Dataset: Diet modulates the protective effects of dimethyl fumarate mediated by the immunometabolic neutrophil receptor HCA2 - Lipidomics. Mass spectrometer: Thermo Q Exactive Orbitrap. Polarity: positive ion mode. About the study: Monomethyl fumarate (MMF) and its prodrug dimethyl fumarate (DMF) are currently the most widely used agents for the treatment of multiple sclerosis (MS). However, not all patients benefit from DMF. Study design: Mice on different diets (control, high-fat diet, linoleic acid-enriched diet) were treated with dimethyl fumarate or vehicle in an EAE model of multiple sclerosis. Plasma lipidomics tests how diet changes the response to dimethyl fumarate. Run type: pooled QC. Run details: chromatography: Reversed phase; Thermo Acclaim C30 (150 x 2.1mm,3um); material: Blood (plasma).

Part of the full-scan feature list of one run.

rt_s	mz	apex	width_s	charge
515	1630.105	1.9e6	32	-
518	728.519	8.7e6	16	1
518	1560.089	4.8e6	13	1
521	625.517	7.2e6	20	1
521	794.566	4.7e6	20	-
521	841.567	3.6e6	12	1
521	826.595	2.0e6	13	-
524	1465.100	8.0e6	13	-
524	872.536	5.1e6	13	1
524	1170.823	4.7e6	10	-
524	739.597	4.3e6	13	-
524	1654.096	1.8e6	16	1
524	797.587	1.5e6	23	-
527	2343.671	8.9e6	10	1
527	1952.886	6.2e6	10	-
527	1520.206	6.0e6	13	1
527	1195.327	4.7e6	20	2
527	623.503	3.7e6	13	-
527	1488.091	3.5e6	13	1
527	2318.658	3.3e6	27	-
527	2011.886	3.0e6	14	-
527	1941.398	2.8e6	27	-
527	1574.611	2.7e6	14	2
527	1965.392	2.5e6	17	2
531	2367.671	7.6e6	17	-
531	2357.680	6.0e6	14	1
531	2359.181	5.9e6	14	-
531	1968.404	5.2e6	17	-
531	1954.895	4.4e6	27	-
531	1184.338	4.2e6	14	2
531	2306.679	3.6e6	25	-
531	2380.675	3.3e6	14	-
531	2332.678	2.7e6	31	-
531	787.579	2.6e6	14	-
531	2355.671	2.3e6	17	-
531	793.555	1.7e6	16	2
531	1958.886	1.5e6	14	-
531	1959.384	1.3e6	14	-
534	1991.901	6.8e6	14	-
534	1599.620	5.9e6	11	-
534	2373.696	5.5e6	14	-
534	1980.405	5.4e6	14	-
534	1550.120	4.5e6	34	-
534	575.501	3.8e6	20	-
534	1572.102	3.5e6	31	1
534	569.538	3.4e6	11	-
534	1989.893	3.3e6	14	2
534	1604.089	2.9e6	17	1
534	1579.594	1.7e6	24	-
538	2395.692	8.1e6	14	-
538	790.538	3.6e6	10	-
541	2308.174	8.6e6	21	2
541	2320.674	8.4e6	28	1
541	1563.111	7.1e6	31	-
541	601.518	6.3e6	14	1
541	2333.180	5.4e6	25	2
541	1501.117	4.8e6	14	-
541	1941.896	4.7e6	34	2
541	1954.395	4.4e6	17	-
541	1953.891	3.8e6	31	-
544	1148.842	7.7e6	14	2
544	1908.411	7.3e6	10	1
544	1490.112	7.2e6	14	1
544	2287.701	4.7e6	10	-
544	1908.910	3.8e6	18	-
544	1550.618	3.7e6	21	-
548	1517.334	9.0e6	14	-
548	758.681	8.9e6	18	1
548	1516.929	8.7e6	14	-
548	1915.385	8.5e6	14	-
548	1556.091	8.1e6	21	2
548	705.588	7.4e6	28	1
548	379.027	4.4e6	14	-
548	1148.333	3.4e6	14	-
548	1568.600	3.2e6	21	-
548	1559.107	2.9e6	14	-
548	758.415	2.9e6	14	-
548	1923.378	2.8e6	14	-
548	2319.168	2.2e6	28	2
548	769.562	2.0e6	18	-
551	2334.686	7.9e6	21	1
551	2335.188	7.9e6	28	2
551	784.643	7.5e6	17	1
551	796.521	5.1e6	21	1
551	1569.600	5.1e6	18	1
551	1563.622	5.1e6	21	-
551	1933.413	5.0e6	18	-
551	2325.190	3.8e6	28	1
551	2313.681	3.6e6	18	-
551	1582.100	3.4e6	28	1
551	1940.894	3.0e6	38	-
551	1940.391	2.9e6	17	-
551	1572.604	2.5e6	11	-
551	721.476	2.2e6	18	-
551	2351.675	2.0e6	39	-
551	1171.831	1.8e6	41	-
551	2329.694	1.5e6	24	-
555	599.501	8.6e6	11	-
555	1577.133	6.9e6	21	2
555	1566.639	5.7e6	11	-
